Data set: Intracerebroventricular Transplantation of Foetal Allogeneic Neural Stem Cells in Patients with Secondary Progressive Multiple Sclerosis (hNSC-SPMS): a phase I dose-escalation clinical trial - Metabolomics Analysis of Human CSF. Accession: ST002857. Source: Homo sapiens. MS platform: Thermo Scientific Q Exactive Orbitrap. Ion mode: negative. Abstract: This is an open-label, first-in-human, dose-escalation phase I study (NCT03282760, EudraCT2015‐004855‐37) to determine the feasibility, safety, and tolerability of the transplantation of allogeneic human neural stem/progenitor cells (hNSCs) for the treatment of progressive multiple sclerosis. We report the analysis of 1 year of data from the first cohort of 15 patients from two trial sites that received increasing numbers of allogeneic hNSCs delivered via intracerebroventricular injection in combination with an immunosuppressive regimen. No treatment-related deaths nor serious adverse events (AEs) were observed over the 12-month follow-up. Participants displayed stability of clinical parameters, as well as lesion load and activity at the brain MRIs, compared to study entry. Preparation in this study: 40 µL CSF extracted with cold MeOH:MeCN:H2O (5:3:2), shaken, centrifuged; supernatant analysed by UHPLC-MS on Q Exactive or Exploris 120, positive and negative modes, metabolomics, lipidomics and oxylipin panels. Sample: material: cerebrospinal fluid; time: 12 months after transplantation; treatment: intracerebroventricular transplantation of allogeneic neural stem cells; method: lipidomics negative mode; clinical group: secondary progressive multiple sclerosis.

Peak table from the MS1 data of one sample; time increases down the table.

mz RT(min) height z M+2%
772.1166 2.98 6.4e4 - -
376.0426 2.98 3.1e4 - -
309.2799 2.99 6.3e4 - -
571.1116 3.00 1.1e5 1 53
895.4048 3.00 4.5e4 - -
641.0144 3.00 4.0e4 - -
823.1163 3.01 1.1e5 - -
567.0885 3.01 8.3e4 - -
415.0927 3.01 6.8e4 - -
710.1646 3.01 6.0e4 - -
223.1449 3.01 5.8e4 - -
725.1257 3.01 5.1e4 - -
538.1322 3.01 4.9e4 - -
749.1678 3.01 4.6e4 - -
343.0531 3.01 4.5e4 - -
274.9720 3.03 9.3e4 - -
389.0584 3.03 9.1e4 - -
232.9243 3.03 8.3e4 - -
453.0373 3.03 8.0e4 - -
1147.2754 3.03 8.0e4 1 100
305.9640 3.03 7.5e4 - -
479.0723 3.03 6.9e4 - -
505.1067 3.03 5.4e4 - -
681.1502 3.03 5.3e4 1 -
306.9613 3.03 5.3e4 - -
317.0188 3.03 5.0e4 - -
143.0452 3.03 4.9e4 - -
703.1439 3.03 4.3e4 - -
563.1304 3.03 4.0e4 - -
1356.2805 3.03 4.0e4 - -
163.0606 3.03 3.9e4 - -
834.0823 3.03 3.3e4 - -
1268.2249 3.03 2.8e4 - -
519.8321 3.04 9.4e4 - -
519.8526 3.04 9.0e4 - -
397.3325 3.04 7.9e4 - -
149.1988 3.04 6.9e4 - -
210.0661 3.04 6.0e4 - -
1208.2493 3.04 5.5e4 1 -
239.4464 3.04 5.4e4 - -
404.0929 3.04 5.1e4 - -
211.0635 3.04 4.9e4 - -
1207.2558 3.04 4.3e4 - -
825.1144 3.04 4.1e4 - -
642.0158 3.04 3.1e4 - -
713.0553 3.04 2.9e4 - -
165.2617 3.05 1.2e5 - -
222.6831 3.05 6.1e4 - -
677.0954 3.05 5.5e4 - -
168.0363 3.05 5.2e4 - -
584.0485 3.05 5.0e4 - -
467.2865 3.05 3.5e4 - -
286.1665 3.05 3.4e4 - -
717.1047 3.06 1.1e5 - -
297.2800 3.06 6.5e4 - -
1343.2050 3.06 5.6e4 1 -
785.0920 3.06 3.5e4 - -
753.1012 3.06 3.5e4 - -
193.0352 3.06 3.4e4 - -
568.0880 3.06 3.2e4 - -
353.3430 3.06 2.5e4 - -
824.1152 3.06 5.1e4 - -
1347.2059 3.06 3.0e4 - -
831.0838 3.07 1.0e5 1 57
756.1345 3.07 7.8e4 1 -
656.0677 3.07 4.1e4 - -
657.0670 3.07 3.2e4 - -
566.0178 3.07 2.4e4 - -
718.1063 3.08 5.9e4 - -
190.0979 3.08 3.4e4 - -
255.1351 3.08 2.6e4 - -
224.1404 3.08 2.6e4 - -
896.1891 3.08 2.4e4 - -
864.5767 3.09 3.0e4 - -
236.1403 3.09 2.8e4 - -
284.1620 3.09 2.0e4 - -
219.1136 3.09 1.9e4 - -
705.0975 3.10 2.3e4 - -
262.1561 3.10 1.5e4 - -
816.5769 3.11 1.2e5 1 -
840.5765 3.11 6.9e4 1 -
411.3484 3.11 4.7e4 - -
526.2531 3.11 2.0e4 - -
802.5616 3.11 1.8e4 - -
835.1331 3.11 1.8e4 - -
715.1265 3.12 6.7e4 - -
716.1271 3.12 5.0e4 1 -
667.1421 3.13 1.2e5 1 -
750.1448 3.13 4.4e4 1 -
688.1138 3.13 3.4e4 - -
685.1490 3.13 2.6e4 - -
224.1288 3.13 2.0e4 - -
723.1250 3.13 7.1e4 1 -
721.1274 3.13 6.1e4 - -
722.1280 3.13 5.5e4 - -
749.1446 3.13 5.0e4 - -
269.1511 3.13 4.8e4 - -
801.1241 3.13 4.0e4 - -
387.0615 3.13 3.2e4 - -
180.1023 3.13 2.9e4 - -
